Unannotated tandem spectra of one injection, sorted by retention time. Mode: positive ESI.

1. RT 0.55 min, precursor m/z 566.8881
226.9515 100
158.9643 54
363.0339 31
169.9863 26
90.9759 19
199.9951 6
205.0686 6
177.0244 5
227.0501 5
305.9626 5
216.9221 5
237.9737 5
364.0385 5
164.0288 4
227.9557 4
362.9286 4
156.9492 4
214.0066 3
120.0044 3
361.0045 3

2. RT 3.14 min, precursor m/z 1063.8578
325.1138 100
163.0603 63
145.0502 30
326.1178 13
487.1646 11
289.0936 11
127.0397 7
649.2217 5
327.1205 4
290.0988 4
85.0267 3

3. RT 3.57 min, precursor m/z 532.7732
253.1297 100
156.0769 69
235.1189 55
185.1658 50
86.0956 28
213.1607 17
172.0730 15
254.1325 14
187.0731 12
201.0882 10
186.1696 10
110.0713 9
236.1218 9
284.0870 7
173.0924 7
301.1140 7
501.1962 7
217.1172 6
316.1143 6
430.1564 6
159.0765 6
352.2005 6
484.1670 5
157.0816 5
327.2029 5
259.0936 5
143.1180 5
302.1042 4
201.1223 4
387.1498 4
256.0968 4
242.0777 4
214.1192 4
173.0571 4
330.1290 4
413.1354 4

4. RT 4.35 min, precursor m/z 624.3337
622.0282 100
540.0062 13
477.9910 5
558.0169 4

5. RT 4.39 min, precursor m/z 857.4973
431.2144 100
296.1979 27
432.2176 24
314.2097 20
857.4956 20
227.1761 16
300.1197 11
409.2798 10
185.0924 9
199.1804 6
381.2860 5
399.2979 5
315.2135 5
297.2015 4
544.2994 4
334.1637 4
157.0984 4
433.2178 4
413.2031 4
427.2913 4
173.1284 4
247.1297 4

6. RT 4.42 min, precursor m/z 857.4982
431.2137 100
296.1982 26
314.2080 20
432.2175 19
857.4977 16
227.1762 15
300.1208 11
185.0924 10
409.2807 8
199.1818 6
399.2958 5
413.2056 4
334.1628 4
297.2003 4
544.2950 3
381.2884 3
157.0978 3
86.0953 3
315.2144 3

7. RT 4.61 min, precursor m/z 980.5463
437.2037 100
980.5413 45
431.2671 23
438.2058 20
199.1083 16
516.3525 15
544.3504 14
318.1826 11
397.2825 10
171.1131 7
432.2656 7
584.2686 7
545.3533 6
227.1748 6
517.3603 6
239.1029 6
284.1968 6
403.2754 5
439.2101 5
754.3770 4
499.3299 4
199.1810 4
641.2974 4
329.2204 4
340.1511 4
905.5159 3
362.1731 3
261.1623 3
742.4545 3
755.3820 3
350.1359 3

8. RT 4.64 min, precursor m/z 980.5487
437.2029 100
980.5394 54
544.3494 26
438.2047 24
431.2636 23
516.3546 23
199.1071 17
318.1800 17
239.1030 16
227.1745 12
584.2646 11
397.2825 11
199.1799 9
403.2714 9
329.2225 9
171.1135 8
754.3795 8
517.3638 8
340.2611 7
641.2952 7
585.2769 7
344.1607 6
290.1856 6
905.5129 6
265.1189 6
284.1980 6
742.4520 6
439.2032 5
173.0917 5
419.1918 5
432.2692 5
545.3575 5
641.4035 5
906.5129 4
181.0951 4
302.1523 4

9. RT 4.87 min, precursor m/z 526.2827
156.0325 100
335.2385 31
138.0222 17
238.0775 12
494.2924 12
148.0045 11
492.2784 9
487.2672 9
336.2415 8
337.2526 8
353.2483 7
339.2682 7
488.2693 6
253.1597 6
371.2579 5
317.2281 5
227.1444 4
241.1905 4
121.1008 4
145.1038 4
505.2809 4
159.1173 4
509.2685 4
147.1163 4
321.2551 4
175.1473 4
185.1339 4
133.1035 3
211.1471 3
199.1480 3
161.1321 3
163.1134 3
201.1682 3
355.2630 3
158.0305 3
494.2247 3

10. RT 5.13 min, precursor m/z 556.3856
457.3291 100
475.3417 87
538.3742 73
556.3843 34
476.3422 26
539.3782 24
473.3218 23
458.3340 21
474.3281 18
303.2350 7
439.3190 6
126.0218 6
480.2817 4
421.3086 4
540.3752 4
178.0123 4
440.3250 3
477.3498 3
456.3130 3

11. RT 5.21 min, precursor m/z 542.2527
542.2524 100
540.2310 2
459.3090 2
411.2849 1
460.3153 1
211.1537 1
443.3183 1

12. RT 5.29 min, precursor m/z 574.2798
574.2787 100
572.2625 2
554.3688 1
451.3111 1
495.2908 1
536.3566 1
142.9390 1
555.3752 1

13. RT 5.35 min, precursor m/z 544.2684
544.2675 100
542.2527 14
461.3227 4
443.3139 3
462.3281 2
444.3167 2
126.0213 1
494.2889 1
339.2737 1
415.3253 1

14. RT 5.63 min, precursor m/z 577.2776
577.2780 100
142.9387 47
457.3288 13
575.2661 6
574.2523 4
458.3306 4
459.3302 3
144.9343 3
544.3012 2

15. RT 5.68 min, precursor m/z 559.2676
559.2673 100
142.9387 19
557.2504 2
538.3763 1
160.9497 1
476.3440 1

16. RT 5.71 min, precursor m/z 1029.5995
417.3372 100
497.2934 36
515.3038 30
418.3403 29
435.3474 29
399.3268 14
498.2966 11
516.3068 9
436.3507 9
869.6857 6
419.3434 4
400.3303 4
870.6884 4
381.3159 4
949.6427 3

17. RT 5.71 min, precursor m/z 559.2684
559.2672 100
142.9386 20
557.2528 1
160.9478 1
144.9343 1

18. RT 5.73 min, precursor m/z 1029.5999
417.3374 100
497.2939 34
515.3039 29
435.3477 29
418.3409 28
399.3270 14
498.2973 11
516.3082 10
436.3512 8
869.6863 6
419.3439 5
400.3294 4
870.6925 3
499.2951 3
381.3168 3

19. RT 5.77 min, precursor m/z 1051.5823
457.3295 100
537.2851 31
458.3329 28
538.2890 10
439.3180 5
459.3362 5
971.6250 4
357.2793 3

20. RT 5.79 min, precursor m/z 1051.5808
457.3298 100
537.2855 30
458.3335 29
538.2892 10
357.2802 5
459.3361 5
439.3192 5
971.6219 4

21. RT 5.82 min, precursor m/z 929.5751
457.3290 100
458.3338 28
537.2866 14
459.3339 6
439.3215 5
538.2875 4

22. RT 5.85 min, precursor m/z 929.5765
457.3285 100
536.3021 66
518.2925 43
537.2972 28
458.3348 21
519.2920 13
439.3181 11
538.2982 10
558.2825 9
559.2683 9
459.3308 5
178.0131 5
520.2863 5
540.2827 3

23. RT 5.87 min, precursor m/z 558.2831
558.2840 100
142.9385 5
556.2691 1

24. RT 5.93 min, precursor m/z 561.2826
561.2835 100
142.9388 17
559.2735 9
558.2838 7
160.9484 1
144.9367 1

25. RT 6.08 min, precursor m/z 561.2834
561.2830 100
142.9386 13
559.2719 1
144.9354 1
160.9493 1

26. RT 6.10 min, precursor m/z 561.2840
561.2836 100
142.9384 20
559.2717 1
144.9353 1
160.9483 1

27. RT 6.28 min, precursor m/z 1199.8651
415.2826 100
416.2861 26
433.2927 20
434.2963 6
807.5708 5
417.2896 4

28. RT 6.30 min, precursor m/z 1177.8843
357.2799 100
358.2833 26
375.2902 12
339.2691 4
359.2870 3
376.2930 3

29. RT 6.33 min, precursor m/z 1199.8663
415.2829 100
416.2867 24
433.2935 20
434.2966 6
807.5730 5
417.2897 4

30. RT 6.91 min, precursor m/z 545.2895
142.9388 100
545.2899 56
543.2752 6
144.9359 3

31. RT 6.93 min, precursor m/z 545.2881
142.9386 100
545.2880 46
543.2729 5
144.9358 4
160.9483 4

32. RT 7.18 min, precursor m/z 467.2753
421.2701 100
422.2713 34
294.3155 14
423.2780 8
439.2787 8
90.9760 7
312.3218 3

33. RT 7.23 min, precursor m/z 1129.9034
359.2956 100
360.2993 26
341.2852 16
323.2757 5
342.2876 4
149.1331 4
361.3000 4
223.1702 3
177.1645 3
245.2267 3

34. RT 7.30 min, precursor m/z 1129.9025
359.2948 100
360.3004 35
341.2834 14
177.1658 7
421.2690 7
195.1388 6
323.2738 6
163.1477 5
237.1853 5
342.2888 4
223.1684 3
263.2024 3

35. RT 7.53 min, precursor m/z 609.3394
609.3395 100
607.2544 21
200.9522 19
534.2267 13
535.2352 6
531.2358 6
589.2469 6
563.2699 5
607.3393 4
561.2568 4
517.2228 4

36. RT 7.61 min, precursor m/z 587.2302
587.2283 100
543.2386 16
484.2192 14
511.2129 13
527.2114 13
483.2167 12
348.2569 10
544.2448 9
485.2296 8
528.2117 7
513.2332 6
545.2507 6
529.2217 5
512.2114 4
482.2015 4
455.2294 4
366.2659 3
500.2242 3
499.2164 3
514.2339 3
487.2091 3
486.2409 3
546.2618 3
530.2238 2
515.2419 2
456.2268 2

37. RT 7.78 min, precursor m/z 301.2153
214.1003 100
242.0992 85
243.1198 76
207.0920 74
228.0978 73
221.1055 64
235.0894 63
213.0914 59
234.0975 49
227.0897 47
229.1221 46
220.0977 41
206.0846 37
220.0846 33
215.1059 32
199.0767 31
241.0952 31
200.0863 30
251.1183 29
212.0840 28
248.0948 27
222.1151 27
236.1088 24
250.1106 23
256.1104 23
226.0824 22
205.0789 20
219.0895 20
133.1021 18
249.1049 17
237.1181 15
208.1009 14
244.1115 13

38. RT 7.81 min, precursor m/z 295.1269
242.0950 100
235.0859 54
214.1006 44
249.1024 41
241.0888 36
227.0873 35
207.0935 32
234.0806 31
221.1057 29
220.0826 27
228.0929 24
212.0836 21
243.1004 21
250.1074 21
205.0768 20
206.0840 20
211.0766 19
213.0830 19
237.1217 17
226.0846 17
199.0770 16
219.0891 16
208.0995 16
200.0838 15
248.0977 15
251.1171 15
236.1103 14
233.0695 11
218.0847 10

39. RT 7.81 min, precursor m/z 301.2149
213.0920 100
242.1100 99
214.1000 97
220.0986 83
227.0905 83
234.0970 70
207.0924 68
228.0992 65
235.0892 60
243.1194 58
221.0940 56
241.0910 56
206.0842 45
219.0919 44
212.0847 42
248.0950 33
205.0783 32
229.1225 31
236.1106 30
226.0855 28
200.0838 26
233.0910 25
250.1099 25
215.1060 22
249.1014 22
256.1095 20
208.0994 18
218.0835 17
251.1193 15
237.1208 15
199.0791 15
222.1007 14
244.1089 14

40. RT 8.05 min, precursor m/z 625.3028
622.0286 100
625.3013 41
623.0312 25
540.0063 13
552.2731 11
565.2826 7
477.9887 5
553.2799 4
566.2850 4
558.0176 3

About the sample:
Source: Kyphosus hawaiiensis
MS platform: maXis
Preparation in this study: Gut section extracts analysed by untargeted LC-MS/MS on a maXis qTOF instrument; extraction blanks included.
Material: gut (foregut or midgut)
Setting: farmed
Treatment: Sargassum diet
Dataset: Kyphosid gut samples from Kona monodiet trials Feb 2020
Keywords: fish, seaweed, digestion, metabolomics
MassIVE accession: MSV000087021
